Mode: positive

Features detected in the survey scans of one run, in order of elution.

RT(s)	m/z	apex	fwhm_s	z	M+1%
979	102.125	3.1e1	8	-	-
979	583.591	3.1e1	23	-	-
979	677.693	3.0e1	6	-	-
979	158.965	2.6e1	12	-	-
979	558.490	2.2e1	4	-	-
979	471.828	2.1e1	4	-	-
979	518.454	2.0e1	5	-	-
980	474.303	7.5e1	3	-	-
980	534.490	4.5e1	15	-	-
980	637.633	3.8e1	7	-	-
980	651.654	3.1e1	3	-	-
980	496.476	2.9e1	11	-	-
980	714.670	2.3e1	5	-	-
980	538.532	5.8e1	4	-	-
980	623.626	4.3e1	13	-	-
980	567.567	4.0e1	6	-	-
980	659.605	4.0e1	6	-	-
980	647.627	3.0e1	6	-	-
980	625.645	2.7e1	7	-	-
980	732.722	2.7e1	7	-	-
980	673.627	2.7e1	4	-	-
980	655.603	2.5e1	5	-	-
980	472.324	2.3e1	7	-	-
980	145.957	2.1e1	9	-	-
981	633.602	4.9e1	11	-	-
981	642.588	4.7e1	13	-	-
981	569.575	3.2e1	5	-	-
981	482.455	2.1e1	5	-	-
981	494.466	2.0e1	4	-	-
981	452.293	3.9e1	4	-	-
981	265.961	3.4e1	6	-	-
981	556.573	2.6e1	5	-	-
981	485.350	2.5e1	6	-	-
982	606.591	7.3e1	15	-	-
982	590.560	6.3e1	4	-	-
982	441.302	4.9e1	14	-	-
982	706.709	3.3e1	5	-	-
982	654.597	3.1e1	5	-	-
982	555.547	2.9e1	4	-	-
982	520.483	2.9e1	4	-	-
982	689.662	2.6e1	5	-	-
982	103.955	2.5e1	25	-	-
982	610.609	6.0e1	5	-	-
982	635.627	4.0e1	5	-	-
982	583.580	2.7e1	4	-	-
983	609.601	5.7e1	17	-	-
983	554.561	5.4e1	8	-	-
983	660.632	5.1e1	4	-	-
983	598.629	3.1e1	3	-	-
983	215.122	2.5e1	6	-	-
983	701.648	2.3e1	2	-	-
983	662.651	6.2e1	11	-	-
983	596.598	6.0e1	10	-	-
983	588.541	5.0e1	25	-	-
983	540.539	4.9e1	29	-	-
983	614.551	4.2e1	7	-	-
983	628.576	3.3e1	9	-	-
983	537.515	3.3e1	5	-	-
983	563.525	2.8e1	8	-	-
983	525.514	2.6e1	11	-	-
983	720.736	2.3e1	4	-	-
984	664.653	5.6e1	14	-	-
984	832.618	5.3e1	3	-	-
984	593.572	4.9e1	20	-	-
984	551.525	4.1e1	31	-	-
984	658.610	3.9e1	6	-	-
984	603.564	3.4e1	6	-	-
984	611.615	3.2e1	8	-	-
984	615.142	3.0e1	3	-	-
984	229.139	2.9e1	13	-	-
984	561.507	2.6e1	3	-	-
984	102.126	2.2e1	9	-	-
984	634.617	8.1e1	43	-	-
984	536.515	5.6e1	7	-	-
984	644.606	5.4e1	12	1	64
984	676.663	5.0e1	4	-	-
984	430.281	2.8e1	4	-	-
984	666.356	2.8e1	3	-	-
985	635.609	3.7e1	4	-	-
985	629.571	3.3e1	7	-	-
985	546.499	3.3e1	5	-	-
985	338.340	3.0e1	12	-	-
985	657.599	2.5e1	6	-	-
985	640.206	2.4e1	4	-	-
985	706.719	2.0e1	6	-	-
985	788.605	8.1e1	3	-	-
985	611.182	7.5e1	10	-	-
985	604.568	6.8e1	7	-	-
985	612.180	5.2e1	10	1	59
985	536.506	5.2e1	7	-	-
985	548.514	4.4e1	6	-	-
985	721.375	3.0e1	3	-	-
985	229.135	2.9e1	6	-	-
985	498.499	2.2e1	8	-	-
986	611.174	7.9e1	4	-	-
986	678.666	4.8e1	4	-	-
986	624.199	3.9e1	10	-	-
986	612.528	3.5e1	3	-	-
986	628.568	3.3e1	4	-	-
986	700.674	3.0e1	4	-	-
986	539.535	2.7e1	4	-	-
986	443.321	2.1e1	9	-	-
986	712.668	2.1e1	6	-	-
986	608.604	8.1e1	18	-	-
986	524.512	4.8e1	20	-	-
986	651.656	3.4e1	3	-	-
986	570.587	2.6e1	12	-	-
986	701.672	2.3e1	4	-	-
986	756.733	2.1e1	4	-	-
987	674.651	4.8e1	8	-	-
987	574.528	4.4e1	13	-	-
987	688.667	4.3e1	13	-	-
987	692.682	3.9e1	5	-	-
987	520.474	3.0e1	9	-	-
987	508.483	2.7e1	6	-	-
987	744.578	9.4e1	4	-	-
987	622.619	7.5e1	40	-	-
987	666.679	4.2e1	5	-	-
987	704.669	3.9e1	5	-	-
987	572.507	2.8e1	4	-	-
987	621.434	2.7e1	4	-	-
987	655.578	2.1e1	4	-	-
987	719.708	2.1e1	8	-	-
988	647.615	4.0e1	12	-	-
988	565.544	3.7e1	13	-	-
988	601.535	3.2e1	3	-	-
988	528.534	2.5e1	5	-	-
988	605.569	4.6e1	16	-	-
988	146.980	3.8e1	14	-	-
988	683.635	2.4e1	3	-	-
989	594.589	8.4e1	13	-	-
989	618.584	6.4e1	11	-	-
989	590.566	6.2e1	6	-	-
989	624.634	5.7e1	12	-	-
989	676.674	4.4e1	4	-	-
989	577.547	4.0e1	9	-	-
989	526.523	4.0e1	8	-	-
989	672.629	3.8e1	3	-	-
989	651.643	3.2e1	3	-	-
989	638.220	2.6e1	4	-	-
989	537.508	2.6e1	9	-	-
989	158.961	2.4e1	5	-	-
989	523.486	2.4e1	4	-	-
989	579.558	4.2e1	10	-	-
989	559.490	2.0e1	7	-	-
990	590.557	6.6e1	14	-	-
990	581.579	4.6e1	7	-	-
990	692.698	3.9e1	7	-	-
990	554.563	4.0e1	5	-	-
990	686.632	3.4e1	6	-	-
990	716.686	2.8e1	7	-	-
990	647.607	2.8e1	3	-	-
990	706.701	2.7e1	4	-	-
990	587.518	2.6e1	10	-	-
990	639.662	2.6e1	6	-	-
990	598.627	2.1e1	4	-	-
991	650.651	6.2e1	8	-	-
991	657.541	5.9e1	3	-	-
991	593.582	5.0e1	6	-	-
991	584.592	3.1e1	8	-	-
991	215.120	3.0e1	4	-	-
991	541.545	2.2e1	6	-	-
991	144.982	6.7e1	36	-	-
991	538.530	6.4e1	16	-	-
992	602.562	4.8e1	3	-	-
992	631.590	3.8e1	9	-	-
992	672.613	3.6e1	5	-	-
992	623.619	5.2e1	7	-	-
992	546.499	3.0e1	10	-	-
993	612.508	8.4e1	3	-	-
993	620.602	7.5e1	14	-	-
993	646.618	5.6e1	18	-	-
993	554.556	5.1e1	8	-	-
993	607.592	4.9e1	7	-	-
993	546.493	2.8e1	6	-	-
993	427.296	2.7e1	5	-	-
993	556.565	2.4e1	2	-	-
993	589.539	4.4e1	6	-	-
993	694.695	3.4e1	5	-	-
993	391.280	2.3e1	2	-	-
993	699.632	2.0e1	6	-	-
994	644.600	5.1e1	5	-	-
994	706.674	4.1e1	5	-	-
994	574.519	3.9e1	8	-	-
994	613.533	3.6e1	4	-	-
994	686.645	3.5e1	5	-	-
994	215.126	2.5e1	9	-	-
994	338.341	2.3e1	4	-	-
994	542.571	2.1e1	4	-	-
994	606.582	8.5e1	9	-	-
994	636.632	7.4e1	20	-	-
994	596.592	6.9e1	5	-	-
994	610.175	4.0e1	4	-	-
994	640.587	3.9e1	7	-	-
994	510.492	3.6e1	4	-	-
994	704.699	3.3e1	4	-	-
994	655.581	3.3e1	6	-	-
994	730.699	3.2e1	5	-	-
994	555.552	3.0e1	4	-	-
994	601.525	2.7e1	3	-	-
995	648.629	6.6e1	10	1	61
995	692.684	4.1e1	9	-	-
995	628.580	3.5e1	7	-	-
995	182.188	3.2e1	18	-	-
995	600.539	3.1e1	7	-	-
995	691.676	2.7e1	3	-	-
995	498.489	2.1e1	5	-	-
995	610.615	5.7e1	28	-	-
995	595.590	5.2e1	6	-	-
995	666.669	4.3e1	5	-	-
995	642.590	3.0e1	8	-	-
995	709.644	2.4e1	4	-	-
996	662.642	5.8e1	10	-	-
996	616.573	4.9e1	7	-	-
996	229.136	3.7e1	3	-	-
996	534.492	3.4e1	7	-	-
996	714.684	2.6e1	8	-	-
996	602.559	4.8e1	6	-	-
996	486.372	4.3e1	2	-	-
996	563.523	3.4e1	6	-	-
996	700.647	3.1e1	4	-	-
996	657.607	2.7e1	3	-	-
996	718.710	2.5e1	4	-	-
996	744.704	2.0e1	8	-	-
997	650.659	5.6e1	5	-	-
997	548.507	5.1e1	24	-	-
997	658.610	4.5e1	8	-	-
997	567.558	4.3e1	12	-	-
997	614.551	3.9e1	12	-	-
997	603.557	3.3e1	5	-	-
997	669.597	2.4e1	3	-	-
998	690.669	3.9e1	5	-	-
998	617.561	3.8e1	4	-	-
998	589.530	3.4e1	10	-	-
998	625.643	3.2e1	4	-	-
998	706.710	3.2e1	4	-	-
998	215.123	3.1e1	10	-	-
998	732.718	2.1e1	3	-	-
998	523.488	2.1e1	4	-	-
998	273.167	4.3e1	20	-	-
998	705.670	2.3e1	6	-	-
999	429.235	2.6e1	5	-	-
999	279.157	7.1e1	3	-	-
999	551.520	3.0e1	6	-	-
999	586.523	2.8e1	4	-	-
1000	436.344	5.9e1	4	1	30
1000	167.034	5.7e1	3	-	-
1000	672.627	4.3e1	8	-	-
1000	688.650	4.2e1	7	-	-
1000	649.642	3.7e1	12	-	-
1000	522.496	3.4e1	12	-	-
1000	569.580	3.0e1	12	-	-
1000	146.980	2.6e1	15	-	-
1000	583.597	2.5e1	6	-	-
1000	520.263	2.2e1	4	-	-
1000	261.140	2.1e1	4	-	-
1000	552.546	5.9e1	4	-	-
1000	631.573	3.7e1	8	-	-
1000	539.524	3.0e1	8	-	-
1000	696.656	2.5e1	4	-	-
1000	102.127	2.4e1	13	-	-
1001	783.569	6.5e1	3	-	-
1001	646.619	5.6e1	6	-	-
1001	371.311	5.0e1	2	-	-
1001	678.680	4.6e1	6	-	-
1001	581.573	4.0e1	6	-	-
1001	606.592	7.6e1	5	-	-
1001	562.533	5.1e1	5	-	-
1001	676.657	4.9e1	12	-	-
1001	567.553	4.4e1	4	-	-
1001	617.571	4.0e1	7	-	-
1001	659.612	3.4e1	6	-	-
1001	663.639	3.1e1	4	-	-
1002	594.587	8.1e1	8	-	-
1002	633.608	4.9e1	10	-	-
1002	602.550	4.8e1	7	-	-
1002	595.581	4.5e1	11	-	-
1002	129.987	3.6e1	32	-	-
1002	671.612	2.7e1	4	-	-
1002	608.597	6.6e1	4	-	-
1002	674.648	4.3e1	5	-	-
1002	548.515	4.1e1	11	-	-
1002	669.610	2.5e1	5	-	-
1002	558.496	2.3e1	5	-	-
1003	646.612	6.6e1	5	-	-
1003	664.652	6.5e1	10	-	-
1003	616.566	5.5e1	14	-	-
1003	536.517	4.2e1	5	-	-
1003	603.548	3.5e1	8	-	-
1003	537.516	2.5e1	9	-	-
1003	714.671	2.5e1	4	-	-
1003	597.605	2.5e1	14	-	-
1003	658.620	4.5e1	4	-	-
1003	637.635	4.3e1	16	-	-
1003	510.496	3.0e1	3	-	-
1003	621.442	2.7e1	4	-	-
1003	641.562	2.6e1	5	-	-
1004	606.583	7.7e1	4	-	-
1004	226.948	5.7e1	14	-	-
1004	638.647	5.0e1	4	-	-
1004	577.534	3.9e1	10	-	-
1004	601.537	3.0e1	15	-	-
1004	573.510	2.5e1	5	-	-
1004	747.683	2.0e1	4	-	-
1004	670.614	3.6e1	10	-	-
1004	553.542	3.5e1	9	-	-
1004	687.652	2.7e1	8	-	-
1004	415.280	2.0e1	7	-	-
1005	538.522	5.2e1	4	-	-
1005	628.573	4.3e1	11	-	-
1005	675.650	3.3e1	10	-	-
1005	742.723	2.1e1	4	-	-
1005	644.603	5.8e1	6	-	-
1005	579.560	4.1e1	5	-	-
1005	565.543	4.1e1	7	-	-
1005	158.965	3.9e1	18	-	-
1005	540.549	3.7e1	4	-	-
1005	698.650	3.4e1	3	-	-
1005	712.664	2.6e1	7	-	-
1005	685.630	2.5e1	8	-	-
1006	624.627	5.0e1	4	-	-
1006	638.641	4.8e1	5	-	-
1006	593.580	4.5e1	4	-	-
1006	621.594	4.4e1	3	-	-
1006	273.163	4.3e1	9	-	-
1006	534.494	3.8e1	11	-	-
1006	149.025	3.0e1	3	-	-
1006	570.582	2.9e1	5	-	-
1006	496.473	2.6e1	6	-	-
1006	710.638	2.6e1	4	-	-
1006	728.702	2.5e1	5	-	-
1006	729.692	2.0e1	4	-	-
1006	702.676	3.7e1	14	-	-
1006	584.599	2.7e1	4	-	-
1007	605.566	5.7e1	8	-	-
1007	645.603	3.6e1	6	-	-
1007	663.651	3.0e1	6	-	-
1007	690.677	4.5e1	8	-	-
1007	524.514	4.4e1	5	-	-
1007	666.656	4.3e1	4	-	-
1007	692.684	4.1e1	5	-	-
1007	635.622	3.7e1	4	-	-
1007	614.546	3.6e1	5	-	-
1007	526.518	3.6e1	2	-	-
1007	542.116	3.1e1	6	-	-
1007	546.487	2.8e1	6	-	-
1007	681.606	2.3e1	4	-	-
1008	536.162	8.8e1	7	-	-
1008	622.620	7.0e1	3	-	-
1008	441.300	5.4e1	19	-	-
1008	688.662	4.5e1	12	-	-
1008	642.591	4.1e1	7	-	-
1008	656.608	3.4e1	4	-	-
1008	574.520	3.3e1	4	-	-
1008	532.464	2.5e1	6	-	-
1008	724.661	2.4e1	4	-	-
1008	537.157	4.8e1	6	-	-
1008	680.690	4.5e1	4	1	34
1008	577.542	4.4e1	4	-	-
1008	427.284	4.3e1	10	-	-
1008	536.509	4.3e1	12	-	-
1008	621.428	4.1e1	6	-	-
1008	581.580	3.5e1	5	-	-
1008	684.622	3.4e1	10	-	-
1008	538.160	3.0e1	7	-	-
1008	573.495	2.3e1	4	-	-
1008	693.703	2.1e1	3	-	-
1008	557.459	2.0e1	4	-	-
1009	644.599	5.6e1	8	-	-
1009	548.504	4.1e1	4	-	-
1009	518.458	2.4e1	7	-	-
1009	508.474	2.6e1	6	-	-
1009	559.491	2.6e1	5	-	-
1010	632.610	5.6e1	9	-	-
1010	526.526	4.0e1	6	-	-
1010	229.138	3.5e1	20	-	-
1010	627.550	3.3e1	5	-	-
1010	623.509	3.1e1	4	-	-
1010	732.710	2.5e1	7	-	-
1010	552.539	5.4e1	17	-	-
1010	565.541	3.8e1	9	-	-
1010	399.300	2.2e1	9	-	-
1011	554.558	5.1e1	7	-	-
1011	550.533	5.0e1	6	-	-
1011	562.523	4.9e1	6	-	-
1011	273.167	4.8e1	10	-	-
1011	689.656	3.6e1	4	-	-
1011	657.596	3.5e1	11	-	-
1011	551.529	3.0e1	6	-	-
1011	716.696	2.7e1	3	-	-
1011	646.619	7.5e1	12	-	-
1011	595.591	5.5e1	15	-	-
1011	265.961	5.3e1	26	-	-
1011	593.569	4.5e1	10	-	-
1011	561.509	3.5e1	3	-	-
1011	102.127	3.4e1	14	-	-
1011	696.643	2.6e1	3	-	-
1011	506.465	2.1e1	16	-	-
1012	600.540	4.3e1	10	-	-
1012	414.258	4.3e1	5	-	-
